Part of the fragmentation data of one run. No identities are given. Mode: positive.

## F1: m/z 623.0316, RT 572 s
mz = { 351.9615, 393.9704, 415.9759, 455.9902, 475.9959, 477.9904, 540.0069, 541.0127, 558.0190, 623.0324 };
intensity = { 22, 23, 16, 18, 24, 34, 100, 16, 39, 91 };

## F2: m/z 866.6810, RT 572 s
mz = { 305.1505, 323.1613, 417.2712, 435.2852, 477.2957, 547.4131, 592.2675, 593.2758, 607.4328, 761.6091 };
intensity = { 100, 49, 41, 86, 35, 57, 37, 59, 61, 34 };

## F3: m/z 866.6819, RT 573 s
mz = { 305.1481, 323.1600, 435.2870, 533.2572, 547.4089, 565.4232, 592.2664, 593.2759, 607.4311, 761.6102 };
intensity = { 40, 37, 59, 61, 60, 33, 51, 100, 64, 33 };

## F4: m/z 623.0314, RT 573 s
mz = { 351.9582, 393.9716, 413.9781, 415.9682, 455.9882, 475.9954, 477.9941, 540.0079, 558.0182, 623.0317 };
intensity = { 13, 27, 16, 24, 24, 28, 31, 100, 41, 99 };

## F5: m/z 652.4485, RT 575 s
mz = { 383.1348, 439.2074, 495.2661, 496.2680, 497.2705, 551.3287, 552.3277, 607.3809, 649.4790, 650.4813 };
intensity = { 13, 29, 100, 50, 12, 78, 30, 30, 21, 10 };

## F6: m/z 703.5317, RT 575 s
mz = { 177.0888, 193.1199, 200.1071, 260.1233, 265.1755, 337.2338, 338.2423, 380.2070, 425.3203, 701.5083 };
intensity = { 100, 18, 7, 8, 29, 27, 8, 10, 11, 7 };

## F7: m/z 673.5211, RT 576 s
mz = { 165.0901, 177.0884, 178.0891, 193.1191, 265.1759, 266.1794, 337.2338, 338.2364, 353.2664, 497.3834 };
intensity = { 6, 100, 13, 51, 20, 4, 45, 9, 5, 7 };

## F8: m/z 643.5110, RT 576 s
mz = { 177.0884, 178.0907, 193.1199, 194.1208, 265.1772, 337.2342, 338.2405, 497.3810 };
intensity = { 100, 11, 52, 5, 4, 41, 7, 12 };

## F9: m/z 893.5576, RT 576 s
mz = { 539.2407, 540.2443, 541.2458, 615.2556, 616.2628, 893.5510 };
intensity = { 100, 37, 7, 22, 6, 16 };

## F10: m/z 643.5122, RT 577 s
mz = { 177.0879, 178.0893, 193.1194, 194.1212, 337.2355, 338.2361, 497.3796 };
intensity = { 100, 9, 49, 6, 33, 8, 10 };

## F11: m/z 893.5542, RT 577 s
mz = { 539.2424, 540.2435, 541.2486, 615.2563, 616.2614, 893.5526 };
intensity = { 100, 36, 7, 21, 9, 18 };

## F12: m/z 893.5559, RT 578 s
mz = { 539.2413, 540.2443, 541.2430, 615.2538, 616.2566, 893.5563 };
intensity = { 100, 39, 5, 13, 7, 10 };

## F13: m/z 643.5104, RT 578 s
mz = { 177.0900, 178.0853, 193.1195, 194.1191, 265.1760, 337.2326, 338.2482, 353.2644, 354.2693, 497.3874 };
intensity = { 100, 7, 69, 13, 11, 46, 6, 7, 7, 15 };

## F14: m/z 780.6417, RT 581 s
mz = { 279.1338, 363.2624, 391.2594, 392.2703, 409.2648, 521.3950, 522.3989, 651.5350, 735.5874, 736.5934 };
intensity = { 14, 11, 100, 25, 20, 33, 19, 15, 26, 14 };

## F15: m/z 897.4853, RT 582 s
mz = { 362.1553, 539.2407, 540.2441, 541.2424, 563.2277, 616.2540, 619.2885, 675.3405, 676.3658, 894.5662 };
intensity = { 20, 100, 67, 17, 45, 11, 27, 17, 15, 14 };

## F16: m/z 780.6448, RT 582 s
mz = { 251.1388, 279.1336, 297.1396, 391.2583, 392.2591, 409.2716, 521.3928, 522.3997, 735.5856, 736.5911 };
intensity = { 10, 20, 9, 100, 25, 25, 31, 9, 23, 8 };

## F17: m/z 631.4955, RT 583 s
mz = { 362.1866, 418.2540, 474.3114, 475.3165, 476.3223, 530.3749, 531.3739, 586.4355, 587.4420 };
intensity = { 5, 21, 100, 28, 7, 49, 20, 27, 19 };

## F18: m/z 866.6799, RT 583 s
mz = { 533.2540, 592.2669, 593.2746 };
intensity = { 53, 45, 100 };

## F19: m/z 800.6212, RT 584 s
mz = { 221.0789, 239.0894, 249.0740, 265.0706, 267.0865, 268.0909, 285.0975, 286.1021, 341.1603, 381.1524 };
intensity = { 22, 17, 18, 19, 57, 21, 100, 17, 46, 17 };

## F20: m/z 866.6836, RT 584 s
mz = { 533.2533, 592.2669, 593.2742 };
intensity = { 49, 43, 100 };

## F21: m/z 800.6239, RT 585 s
mz = { 221.0822, 223.0940, 249.0738, 265.0699, 267.0864, 268.0911, 283.0829, 285.0982, 339.1467, 410.2464 };
intensity = { 16, 15, 27, 45, 92, 15, 26, 100, 21, 24 };

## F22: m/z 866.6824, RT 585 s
mz = { 533.2551, 592.2684, 593.2755, 761.6058 };
intensity = { 48, 47, 100, 6 };

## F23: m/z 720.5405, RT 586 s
mz = { 260.1278, 278.1320, 324.1454, 436.2686, 496.2953, 548.4034, 564.4417, 608.4168, 609.4115, 720.5353 };
intensity = { 10, 19, 14, 20, 26, 11, 11, 47, 30, 100 };

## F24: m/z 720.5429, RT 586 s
mz = { 278.1350, 324.1452, 390.2668, 436.2706, 452.2983, 496.2951, 608.4142, 609.4141, 610.4257, 720.5405 };
intensity = { 19, 31, 15, 28, 19, 69, 63, 25, 18, 100 };

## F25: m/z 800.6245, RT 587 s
mz = { 221.0818, 223.0963, 249.0813, 265.0699, 267.0883, 268.0876, 285.0952, 341.1631, 410.2477, 411.2548 };
intensity = { 36, 19, 32, 33, 100, 15, 60, 28, 18, 18 };

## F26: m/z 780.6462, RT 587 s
mz = { 184.0733, 251.1391, 268.0901, 285.0933, 391.2586, 409.2643, 521.3995, 522.4008, 777.5522, 778.5546 };
intensity = { 22, 20, 25, 23, 100, 31, 35, 19, 50, 37 };

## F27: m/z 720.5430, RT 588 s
mz = { 278.1385, 324.1410, 372.2555, 392.2858, 436.2654, 437.2699, 496.2954, 608.4196, 609.4279, 720.5400 };
intensity = { 13, 14, 16, 12, 22, 14, 22, 75, 17, 100 };

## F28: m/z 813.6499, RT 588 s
mz = { 238.0726, 350.1940, 368.2075, 396.2770, 424.2689, 442.2812, 480.3325, 481.3386, 554.4067, 610.4698 };
intensity = { 26, 56, 52, 23, 80, 23, 100, 23, 48, 27 };

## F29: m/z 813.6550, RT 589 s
mz = { 312.1474, 350.1971, 368.2040, 424.2704, 425.2729, 442.2757, 480.3329, 481.3346, 554.4042, 610.4608 };
intensity = { 29, 100, 22, 90, 24, 36, 79, 36, 38, 26 };

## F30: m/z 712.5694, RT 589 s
mz = { 149.0609, 177.0530, 195.0599, 211.0565, 221.0456, 239.0545, 240.0560, 257.0615, 295.1170, 552.3291 };
intensity = { 21, 14, 16, 10, 24, 100, 28, 21, 27, 10 };

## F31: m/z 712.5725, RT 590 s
mz = { 149.0588, 177.0544, 195.0691, 221.0447, 239.0547, 240.0591, 241.0593, 257.0660, 295.1183, 313.1285 };
intensity = { 27, 15, 8, 29, 100, 14, 7, 10, 11, 15 };

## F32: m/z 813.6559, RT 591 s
mz = { 294.1323, 312.1439, 336.1455, 350.1945, 368.2027, 424.2674, 425.2748, 442.2771, 480.3308, 554.4044 };
intensity = { 23, 36, 26, 46, 32, 100, 32, 31, 68, 54 };

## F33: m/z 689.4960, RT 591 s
mz = { 107.0836, 127.1128, 134.0684, 353.1125, 465.2469, 573.5056, 575.4998, 577.3721, 578.3814, 689.4971 };
intensity = { 4, 3, 4, 4, 18, 4, 5, 52, 9, 100 };

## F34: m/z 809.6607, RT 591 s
mz = { 246.1474, 290.1373, 308.1527, 336.1451, 337.1466, 392.2100, 424.2684, 442.2750, 480.3322, 554.4186 };
intensity = { 40, 42, 18, 100, 17, 19, 45, 19, 23, 25 };

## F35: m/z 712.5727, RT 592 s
mz = { 149.0603, 177.0592, 195.0663, 221.0425, 239.0555, 240.0574, 241.0712, 257.0662, 295.1201, 313.1217 };
intensity = { 10, 8, 17, 49, 100, 15, 26, 21, 8, 11 };

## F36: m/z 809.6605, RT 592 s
mz = { 244.1328, 246.1491, 290.1400, 308.1519, 316.1142, 318.1346, 336.1444, 337.1492, 392.2078, 424.2722 };
intensity = { 16, 42, 51, 17, 19, 16, 100, 22, 26, 33 };

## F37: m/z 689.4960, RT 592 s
mz = { 169.0487, 197.0778, 223.0602, 241.0721, 465.2418, 466.2459, 577.3688, 578.3739, 579.3841, 689.4982 };
intensity = { 10, 11, 6, 13, 19, 8, 40, 10, 15, 100 };

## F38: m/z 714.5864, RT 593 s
mz = { 151.0747, 169.0488, 195.0641, 197.0809, 221.0437, 223.0618, 239.0564, 241.0704, 297.1349, 315.1450 };
intensity = { 14, 23, 21, 22, 30, 15, 31, 100, 22, 21 };

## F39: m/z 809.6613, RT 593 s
mz = { 169.0490, 244.1339, 246.1485, 290.1381, 316.1182, 318.1373, 334.1315, 336.1448, 337.1476, 392.2023 };
intensity = { 15, 31, 29, 55, 18, 20, 25, 100, 33, 16 };

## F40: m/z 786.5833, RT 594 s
mz = { 184.0714, 279.0844, 393.2774, 562.3322, 672.4341, 674.4567, 675.4657, 681.5378, 784.5615, 786.5873 };
intensity = { 3, 5, 4, 5, 6, 6, 8, 4, 12, 100 };

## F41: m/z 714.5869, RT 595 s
mz = { 151.0750, 169.0485, 195.0637, 197.0796, 221.0440, 223.0613, 239.0549, 241.0700, 259.0788, 315.1477 };
intensity = { 18, 20, 19, 17, 61, 21, 32, 100, 11, 14 };

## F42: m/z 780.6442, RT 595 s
mz = { 279.1334, 391.2582, 392.2632, 409.2687, 521.3951, 522.3991, 539.4025, 651.5352, 735.5947, 736.5919 };
intensity = { 16, 100, 20, 41, 60, 25, 11, 13, 19, 12 };

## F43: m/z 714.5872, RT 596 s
mz = { 169.0501, 195.0672, 197.0837, 221.0441, 222.0455, 223.0595, 239.0541, 241.0712, 297.1299, 315.1469 };
intensity = { 22, 29, 19, 88, 17, 22, 58, 100, 20, 14 };

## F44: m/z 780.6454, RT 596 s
mz = { 246.1496, 279.1328, 290.1358, 391.2591, 392.2636, 409.2710, 521.3925, 522.3989, 651.5278, 735.5868 };
intensity = { 14, 28, 16, 100, 23, 55, 90, 22, 28, 35 };

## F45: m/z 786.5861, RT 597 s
mz = { 118.0887, 173.1532, 195.0002, 672.4499, 674.4709, 675.4677, 741.4396, 783.5734, 784.5736, 786.5844 };
intensity = { 10, 9, 9, 6, 18, 10, 9, 7, 25, 100 };

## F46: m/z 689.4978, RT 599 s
mz = { 187.1110, 241.0696, 465.2451, 466.2591, 573.4943, 575.5017, 577.3726, 578.3760, 579.3774, 689.4972 };
intensity = { 5, 6, 11, 6, 7, 10, 30, 16, 7, 100 };

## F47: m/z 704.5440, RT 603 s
mz = { 190.1220, 245.1189, 246.1222, 286.1418, 304.1541, 322.1644, 350.1589, 434.2890, 462.2818, 704.5398 };
intensity = { 36, 31, 26, 55, 80, 100, 46, 66, 33, 44 };

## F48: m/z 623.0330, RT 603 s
mz = { 285.0143, 331.9690, 393.9728, 413.9841, 455.9858, 475.9924, 477.9898, 540.0076, 558.0091, 623.0338 };
intensity = { 17, 15, 26, 27, 27, 37, 53, 100, 40, 86 };

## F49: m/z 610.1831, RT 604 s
mz = { 167.0552, 239.0937, 240.0963, 285.0080, 299.0627, 300.0630, 303.0202, 355.0700, 356.0696, 418.9945 };
intensity = { 39, 72, 20, 52, 62, 18, 19, 100, 40, 27 };

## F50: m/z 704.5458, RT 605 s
mz = { 190.1236, 245.1166, 276.1527, 286.1432, 287.1453, 304.1552, 322.1634, 350.1574, 434.2896, 462.2822 };
intensity = { 25, 29, 17, 78, 17, 75, 100, 65, 47, 40 };

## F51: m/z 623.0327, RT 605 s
mz = { 331.9517, 393.9712, 415.9706, 455.9907, 475.9902, 477.9909, 540.0053, 541.0042, 558.0153, 623.0300 };
intensity = { 13, 44, 21, 22, 21, 35, 100, 13, 40, 91 };

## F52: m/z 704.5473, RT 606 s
mz = { 190.1234, 245.1180, 276.1585, 286.1424, 304.1541, 322.1643, 350.1611, 434.2903, 462.2835, 704.5406 };
intensity = { 32, 45, 27, 73, 89, 100, 75, 50, 59, 24 };

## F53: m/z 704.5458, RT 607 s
mz = { 190.1222, 245.1171, 286.1429, 304.1557, 322.1655, 350.1607, 351.1649, 434.2910, 462.2831, 704.5501 };
intensity = { 44, 27, 75, 74, 100, 90, 19, 58, 53, 18 };

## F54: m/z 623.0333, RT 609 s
mz = { 331.9522, 352.9412, 393.9690, 413.9753, 455.9843, 476.0003, 477.9904, 540.0013, 558.0092, 623.0348 };
intensity = { 19, 15, 25, 15, 20, 23, 58, 97, 28, 100 };

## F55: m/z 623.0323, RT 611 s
mz = { 290.9348, 331.9553, 393.9703, 413.9777, 455.9805, 475.9951, 477.9912, 540.0052, 558.0170, 623.0302 };
intensity = { 13, 11, 42, 24, 13, 28, 40, 100, 27, 86 };

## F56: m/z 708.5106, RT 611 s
mz = { 439.2021, 495.2656, 496.2687, 551.3276, 552.3298, 607.3962, 608.3900, 663.4532, 664.4688, 706.6043 };
intensity = { 23, 88, 36, 100, 42, 85, 35, 46, 14, 26 };

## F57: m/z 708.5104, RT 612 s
mz = { 439.2012, 495.2642, 496.2687, 551.3271, 552.3325, 607.3897, 608.3931, 609.3986, 663.4515, 664.4566 };
intensity = { 24, 100, 28, 100, 33, 76, 30, 7, 44, 18 };

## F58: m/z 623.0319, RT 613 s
mz = { 393.9784, 413.9721, 415.9767, 455.9908, 475.9874, 477.9898, 540.0061, 540.9995, 558.0212, 623.0306 };
intensity = { 13, 13, 10, 19, 17, 48, 71, 13, 22, 100 };

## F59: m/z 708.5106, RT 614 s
mz = { 439.2032, 495.2651, 496.2691, 551.3282, 552.3317, 607.3904, 608.3936, 609.3971, 663.4534, 664.4567 };
intensity = { 18, 96, 29, 100, 35, 81, 33, 7, 49, 22 };

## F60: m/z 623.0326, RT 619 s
mz = { 125.9920, 393.9721, 395.9685, 415.9676, 455.9894, 477.9880, 540.0018, 541.0036, 558.0125, 623.0376 };
intensity = { 15, 24, 18, 28, 24, 64, 100, 19, 25, 83 };

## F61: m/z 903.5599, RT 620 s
mz = { 591.2513, 592.2674, 593.2653, 607.2522, 608.2657, 609.2614, 625.2729, 675.3199, 676.3200, 903.5524 };
intensity = { 18, 15, 13, 23, 14, 14, 19, 100, 38, 75 };

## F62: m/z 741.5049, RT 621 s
mz = { 119.0829, 132.1062, 140.0675, 223.0916, 235.1699, 370.2572, 395.1674, 459.1874, 727.5946, 741.5083 };
intensity = { 6, 6, 7, 6, 6, 6, 6, 6, 7, 100 };

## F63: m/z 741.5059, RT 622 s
mz = { 98.0613, 163.1477, 195.0060, 367.2884, 397.3754, 463.1961, 473.3379, 536.4254, 739.4422, 741.5039 };
intensity = { 4, 4, 8, 4, 3, 4, 4, 4, 4, 100 };

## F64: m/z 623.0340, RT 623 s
mz = { 125.9922, 393.9670, 411.9789, 413.9750, 415.9727, 475.9963, 477.9898, 540.0013, 558.0105, 623.0293 };
intensity = { 14, 37, 16, 22, 16, 15, 43, 100, 22, 79 };

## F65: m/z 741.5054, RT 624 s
mz = { 313.2756, 323.2469, 391.2738, 392.2889, 408.3041, 474.3353, 480.3712, 599.5042, 739.4213, 741.5041 };
intensity = { 11, 6, 12, 8, 7, 6, 7, 6, 7, 100 };

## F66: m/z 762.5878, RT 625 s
mz = { 194.9978, 306.1309, 336.2192, 337.2213, 448.3438, 494.3470, 606.4653, 650.4690, 651.4676, 762.5859 };
intensity = { 12, 14, 21, 13, 15, 26, 37, 25, 15, 100 };

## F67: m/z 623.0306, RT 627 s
mz = { 204.9689, 393.9671, 413.9806, 455.9919, 475.9955, 477.9855, 540.0014, 541.0024, 558.0115, 623.0297 };
intensity = { 12, 17, 10, 22, 30, 30, 57, 12, 15, 100 };

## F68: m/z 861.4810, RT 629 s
mz = { 113.0633, 209.0767, 283.0224, 506.2567, 583.2451, 584.2850, 587.5388, 605.2496, 606.2488, 861.4769 };
intensity = { 8, 8, 10, 7, 12, 7, 7, 12, 9, 100 };

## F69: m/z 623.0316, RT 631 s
mz = { 289.9501, 351.9679, 393.9673, 455.9800, 457.9748, 475.9898, 477.9847, 540.0083, 558.0183, 623.0337 };
intensity = { 11, 11, 20, 18, 14, 22, 30, 100, 35, 54 };

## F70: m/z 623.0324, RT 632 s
mz = { 247.9415, 289.9436, 393.9772, 413.9795, 475.9894, 477.9868, 496.0023, 540.0090, 558.0100, 623.0377 };
intensity = { 9, 9, 28, 13, 16, 12, 10, 81, 20, 100 };

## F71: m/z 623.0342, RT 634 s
mz = { 204.9753, 269.9352, 331.9627, 393.9691, 415.9753, 476.0006, 477.9859, 540.0101, 558.0179, 623.0311 };
intensity = { 16, 16, 16, 59, 15, 33, 26, 100, 45, 69 };

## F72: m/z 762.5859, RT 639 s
mz = { 288.1215, 306.1299, 334.1295, 418.2566, 494.3504, 538.3400, 539.3430, 650.4636, 651.4642, 762.5875 };
intensity = { 12, 15, 8, 10, 9, 16, 9, 39, 10, 100 };

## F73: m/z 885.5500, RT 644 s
mz = { 548.2493, 592.2772, 593.2717, 594.2853, 607.2460, 608.2532, 609.2560, 610.2843, 613.4803, 885.5449 };
intensity = { 8, 11, 21, 9, 16, 11, 14, 8, 8, 100 };

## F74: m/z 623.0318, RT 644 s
mz = { 289.9474, 331.9550, 393.9694, 415.9748, 455.9883, 476.0009, 477.9924, 540.0029, 558.0200, 623.0317 };
intensity = { 16, 21, 30, 22, 22, 14, 33, 100, 28, 100 };

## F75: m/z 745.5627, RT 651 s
mz = { 135.0832, 195.0021, 243.0661, 263.2385, 521.3032, 591.4849, 609.2785, 633.4355, 634.4366, 745.5594 };
intensity = { 9, 10, 8, 8, 10, 7, 8, 22, 21, 100 };

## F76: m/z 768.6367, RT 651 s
mz = { 195.0020, 195.0631, 211.0603, 221.0424, 222.0408, 239.0540, 257.0651, 258.0681, 596.4659, 766.6898 };
intensity = { 100, 7, 7, 24, 8, 97, 31, 11, 10, 7 };

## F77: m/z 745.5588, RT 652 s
mz = { 195.0027, 205.1206, 239.0489, 349.1971, 521.3036, 573.5047, 633.4335, 634.4386, 743.6439, 745.5605 };
intensity = { 14, 5, 10, 6, 21, 5, 29, 9, 5, 100 };

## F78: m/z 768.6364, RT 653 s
mz = { 121.1005, 149.0609, 195.0018, 195.0696, 221.0428, 239.0537, 257.0680, 369.1876, 573.4890, 595.4666 };
intensity = { 6, 8, 100, 8, 17, 85, 46, 8, 11, 10 };

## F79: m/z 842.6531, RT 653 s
mz = { 148.0434, 160.1241, 279.0916, 319.1609, 399.0788, 728.4934, 730.5242, 731.5156, 840.6298, 842.6458 };
intensity = { 7, 7, 6, 6, 8, 8, 19, 9, 16, 100 };

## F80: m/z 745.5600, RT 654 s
mz = { 177.0583, 195.0040, 282.2729, 521.3175, 522.3170, 551.5019, 633.4351, 634.4384, 743.4872, 745.5601 };
intensity = { 6, 8, 5, 11, 15, 9, 38, 20, 6, 100 };

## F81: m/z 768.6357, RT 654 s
mz = { 101.0727, 149.0557, 195.0020, 196.0021, 221.0424, 239.0513, 257.0620, 369.1821, 573.4931, 681.4725 };
intensity = { 8, 8, 100, 8, 16, 49, 26, 6, 12, 7 };

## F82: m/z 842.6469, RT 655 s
mz = { 158.9612, 242.1238, 323.2903, 525.3511, 614.4845, 728.4996, 729.4986, 730.5330, 840.6246, 842.6429 };
intensity = { 5, 5, 6, 5, 5, 5, 9, 21, 9, 100 };

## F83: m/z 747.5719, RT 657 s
mz = { 195.0002, 411.1973, 505.3046, 522.3072, 633.4338, 634.4390, 635.4431, 636.4458, 745.5573, 747.5696 };
intensity = { 9, 6, 6, 5, 11, 8, 24, 10, 44, 100 };

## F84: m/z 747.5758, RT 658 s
mz = { 195.0066, 241.0715, 317.2544, 523.3228, 633.4356, 634.4296, 635.4498, 636.4459, 745.5452, 747.5736 };
intensity = { 3, 4, 3, 5, 5, 3, 22, 9, 14, 100 };

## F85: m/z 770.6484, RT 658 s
mz = { 107.0538, 169.0464, 195.0039, 195.0688, 221.0372, 223.0627, 239.0563, 241.0703, 242.0758, 767.4821 };
intensity = { 9, 21, 100, 10, 13, 26, 8, 83, 13, 13 };

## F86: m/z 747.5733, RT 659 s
mz = { 111.0483, 195.0018, 411.1884, 523.3251, 633.4357, 634.4218, 635.4502, 636.4386, 745.5632, 747.5742 };
intensity = { 4, 8, 3, 7, 6, 5, 17, 10, 18, 100 };

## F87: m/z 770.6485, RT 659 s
mz = { 169.0492, 195.0012, 195.0674, 197.0813, 221.0424, 224.0623, 239.0530, 241.0703, 242.0702, 482.3290 };
intensity = { 16, 100, 16, 19, 15, 11, 13, 52, 15, 11 };

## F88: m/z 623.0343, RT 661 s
mz = { 287.9456, 351.9657, 371.9480, 393.9679, 455.9785, 475.9904, 477.9945, 540.0014, 558.0133, 623.0360 };
intensity = { 17, 19, 16, 34, 17, 34, 40, 93, 23, 100 };

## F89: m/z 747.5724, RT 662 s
mz = { 95.0844, 195.0031, 391.1720, 521.3062, 523.3293, 633.4263, 635.4453, 636.4468, 745.5482, 747.5721 };
intensity = { 5, 9, 5, 11, 10, 14, 16, 10, 28, 100 };

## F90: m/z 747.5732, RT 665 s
mz = { 195.0011, 405.1843, 409.1636, 409.1899, 521.3040, 527.4575, 633.4314, 634.4389, 745.5582, 747.5732 };
intensity = { 23, 6, 8, 8, 18, 6, 30, 16, 100, 40 };

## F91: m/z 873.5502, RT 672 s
mz = { 481.3497, 533.2530, 535.2347, 536.2357, 577.2326, 593.2900, 594.2455, 595.2584, 596.2534, 873.5500 };
intensity = { 7, 6, 25, 32, 6, 8, 30, 100, 27, 42 };

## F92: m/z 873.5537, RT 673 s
mz = { 535.2312, 536.2359, 593.2812, 594.2460, 595.2551, 596.2624, 873.5517 };
intensity = { 57, 23, 4, 19, 100, 39, 29 };

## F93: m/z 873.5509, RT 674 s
mz = { 368.2099, 481.3487, 499.3441, 535.2375, 536.2455, 594.2476, 595.2574, 596.2577, 597.2675, 873.5524 };
intensity = { 7, 6, 6, 62, 22, 34, 100, 53, 9, 61 };

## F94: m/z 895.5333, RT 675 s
mz = { 539.2541, 541.2217, 542.2241, 543.2139, 616.2225, 617.0992, 617.2392, 618.1998, 618.2400, 895.5261 };
intensity = { 4, 100, 35, 7, 5, 4, 17, 6, 5, 6 };

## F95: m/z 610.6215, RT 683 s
mz = { 281.2952, 282.2796, 283.2859, 299.3034, 309.3254, 310.3095, 311.3130, 327.3348, 328.3398, 565.5684 };
intensity = { 20, 82, 10, 25, 18, 100, 27, 32, 8, 10 };

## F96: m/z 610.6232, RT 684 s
mz = { 281.2960, 282.2776, 283.2832, 299.3052, 309.3261, 310.3082, 311.3151, 327.3361, 565.5705, 566.5689 };
intensity = { 28, 99, 20, 43, 10, 100, 18, 35, 7, 5 };

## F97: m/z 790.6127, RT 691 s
mz = { 123.1202, 198.9748, 302.0567, 420.2662, 421.2734, 495.2961, 722.6214, 723.6388, 724.6353, 725.6387 };
intensity = { 6, 6, 4, 20, 6, 5, 100, 41, 8, 4 };

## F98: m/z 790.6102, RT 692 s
mz = { 107.0892, 121.1030, 198.9777, 322.0415, 420.2684, 421.2659, 573.4816, 722.6247, 723.6259, 724.6321 };
intensity = { 7, 7, 8, 6, 21, 9, 6, 100, 43, 6 };

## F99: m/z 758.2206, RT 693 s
mz = { 167.0543, 225.0436, 239.0957, 299.0614, 300.0583, 355.0688, 359.0296, 360.0247, 361.0239, 415.0366 };
intensity = { 59, 46, 52, 100, 24, 31, 62, 20, 23, 30 };

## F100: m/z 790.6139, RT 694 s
mz = { 137.1294, 198.9757, 279.0539, 300.0609, 372.2409, 420.2704, 421.2706, 722.6219, 723.6223, 724.6225 };
intensity = { 6, 9, 4, 5, 7, 15, 13, 100, 30, 8 };

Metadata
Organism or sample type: Atta texana
Instrument: maXis
Extract: dichloromethane-methanol (2:1)
Setting: fungus garden layer A
Material: fungus garden
Method: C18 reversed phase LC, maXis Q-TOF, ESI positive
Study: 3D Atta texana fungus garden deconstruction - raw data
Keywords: Atta texana, Fungus-growing Atta texana
